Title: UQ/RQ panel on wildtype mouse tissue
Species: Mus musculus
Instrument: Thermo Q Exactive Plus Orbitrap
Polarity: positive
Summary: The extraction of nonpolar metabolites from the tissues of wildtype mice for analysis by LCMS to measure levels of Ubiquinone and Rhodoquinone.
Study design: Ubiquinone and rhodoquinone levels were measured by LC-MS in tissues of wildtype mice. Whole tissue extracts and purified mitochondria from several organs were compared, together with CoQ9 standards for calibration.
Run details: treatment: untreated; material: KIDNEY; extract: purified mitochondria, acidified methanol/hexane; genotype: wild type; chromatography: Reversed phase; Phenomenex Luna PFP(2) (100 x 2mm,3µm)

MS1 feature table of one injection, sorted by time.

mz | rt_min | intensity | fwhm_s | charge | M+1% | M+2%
940.455 | 11.09 | 3.5e4 | 1 | - | - | -
886.550 | 11.09 | 7.0e4 | 5 | - | - | -
927.762 | 11.09 | 6.0e4 | 1 | - | - | -
871.579 | 11.09 | 5.4e4 | 1 | - | - | -
856.495 | 11.09 | 6.2e4 | 3 | - | - | -
826.489 | 11.09 | 5.8e4 | 2 | - | - | -
824.465 | 11.09 | 5.4e4 | 2 | - | - | -
771.573 | 11.09 | 4.6e4 | 2 | - | - | -
927.520 | 11.09 | 4.5e4 | 4 | - | - | -
802.550 | 11.09 | 4.3e4 | 3 | - | - | -
851.477 | 11.09 | 8.7e4 | 27 | - | - | -
925.510 | 11.09 | 8.1e4 | 21 | - | - | -
869.549 | 11.09 | 4.1e4 | 3 | - | - | -
926.540 | 11.10 | 5.0e4 | 9 | - | - | -
949.509 | 11.10 | 3.9e4 | 1 | - | - | -
868.496 | 11.10 | 4.9e4 | 1 | - | - | -
721.563 | 11.10 | 3.9e4 | 4 | - | - | -
798.535 | 11.10 | 8.4e4 | 11 | - | - | -
908.506 | 11.10 | 6.4e4 | 8 | - | - | -
805.582 | 11.11 | 5.2e4 | 2 | - | - | -
863.566 | 11.11 | 4.9e4 | 1 | - | - | -
871.560 | 11.11 | 4.2e4 | 2 | - | - | -
845.564 | 11.11 | 9.4e4 | 31 | - | - | -
849.469 | 11.11 | 6.7e4 | 8 | - | - | -
886.578 | 11.11 | 6.5e4 | 1 | - | - | -
795.040 | 11.11 | 4.1e4 | 4 | - | - | -
890.593 | 11.11 | 4.5e4 | 2 | - | - | -
803.534 | 11.11 | 3.7e4 | 1 | - | - | -
811.533 | 11.12 | 1.3e5 | 16 | - | - | -
799.037 | 11.12 | 4.6e4 | 10 | 2 | 99 | -
801.548 | 11.12 | 4.0e4 | 9 | - | - | -
805.573 | 11.12 | 6.4e4 | 1 | - | - | -
907.606 | 11.12 | 5.7e4 | 2 | - | - | -
842.496 | 11.12 | 5.3e4 | 4 | - | - | -
899.505 | 11.12 | 4.2e4 | 3 | - | - | -
896.504 | 11.12 | 5.6e4 | 7 | 1 | 60 | 84
832.253 | 11.12 | 4.9e4 | 1 | - | - | -
890.584 | 11.12 | 4.8e4 | 6 | - | - | -
927.745 | 11.12 | 6.4e4 | 1 | - | - | -
856.490 | 11.12 | 5.5e4 | 1 | - | - | -
944.515 | 11.12 | 4.2e4 | 1 | 1 | 78 | -
706.528 | 11.13 | 5.0e4 | 3 | - | - | -
862.567 | 11.13 | 6.3e4 | 3 | 1 | 80 | -
871.571 | 11.13 | 5.9e4 | 3 | - | - | -
857.508 | 11.13 | 4.4e4 | 1 | - | - | -
747.570 | 11.13 | 8.6e4 | 1 | - | - | -
913.571 | 11.13 | 4.8e4 | 9 | - | - | -
923.501 | 11.13 | 3.7e4 | 2 | - | - | -
860.535 | 11.13 | 1.1e5 | 3 | - | - | -
895.501 | 11.13 | 5.1e4 | 1 | - | - | -
858.507 | 11.13 | 1.2e5 | 2 | - | - | -
867.470 | 11.13 | 6.1e4 | 2 | - | - | -
852.555 | 11.13 | 5.5e4 | 2 | - | - | -
839.559 | 11.14 | 4.8e4 | 3 | - | - | -
875.505 | 11.14 | 3.8e4 | 4 | - | - | -
839.547 | 11.14 | 5.5e4 | 2 | - | - | -
868.483 | 11.14 | 5.5e4 | 5 | - | - | -
944.493 | 11.14 | 4.8e4 | 1 | - | - | -
846.479 | 11.14 | 7.6e4 | 4 | - | - | -
891.488 | 11.14 | 4.1e4 | 1 | - | - | -
897.497 | 11.14 | 3.5e4 | 2 | - | - | -
870.551 | 11.14 | 3.5e4 | 5 | - | - | -
811.539 | 11.15 | 1.5e5 | 4 | - | - | -
874.476 | 11.15 | 7.1e4 | 5 | - | - | -
927.533 | 11.15 | 4.3e4 | 7 | - | - | -
802.536 | 11.15 | 3.8e4 | 2 | - | - | -
927.742 | 11.15 | 6.0e4 | 2 | - | - | -
856.486 | 11.15 | 5.1e4 | 1 | - | - | -
853.551 | 11.15 | 4.5e4 | 7 | - | - | -
747.590 | 11.15 | 9.2e4 | 1 | - | - | -
852.570 | 11.15 | 6.4e4 | 2 | - | - | -
824.444 | 11.15 | 4.7e4 | 1 | - | - | -
855.563 | 11.16 | 4.7e4 | 8 | - | - | -
820.040 | 11.16 | 4.7e4 | 4 | - | - | -
858.508 | 11.16 | 1.0e5 | 2 | - | - | -
867.461 | 11.17 | 6.9e4 | 4 | - | - | -
944.508 | 11.17 | 5.0e4 | 4 | - | - | -
881.508 | 11.17 | 4.4e4 | 1 | - | - | -
802.534 | 11.17 | 3.8e4 | 1 | - | - | -
886.551 | 11.17 | 6.3e4 | 13 | - | - | -
855.574 | 11.17 | 6.2e4 | 1 | - | - | -
895.515 | 11.17 | 6.0e4 | 21 | - | - | -
898.501 | 11.17 | 3.8e4 | 3 | - | - | -
800.557 | 11.18 | 5.9e4 | 3 | - | - | -
839.556 | 11.18 | 5.3e4 | 2 | - | - | -
869.546 | 11.18 | 4.2e4 | 5 | - | - | -
802.557 | 11.18 | 4.2e4 | 1 | - | - | -
822.608 | 11.18 | 4.4e4 | 1 | - | - | -
731.571 | 11.18 | 3.6e4 | 8 | - | - | -
706.526 | 11.18 | 5.4e4 | 1 | - | - | -
927.760 | 11.19 | 6.6e4 | 2 | - | - | -
862.538 | 11.19 | 5.4e4 | 1 | - | - | -
913.590 | 11.19 | 5.2e4 | 1 | - | - | -
918.518 | 11.19 | 3.8e4 | 2 | - | - | -
822.592 | 11.19 | 4.7e4 | 5 | - | - | -
884.524 | 11.19 | 9.6e4 | 2 | - | - | -
820.028 | 11.19 | 5.3e4 | 2 | 1 | 37 | -
856.503 | 11.19 | 4.8e4 | 2 | - | - | -
721.557 | 11.19 | 3.8e4 | 2 | - | - | -
977.424 | 11.19 | 3.7e4 | 2 | - | - | -
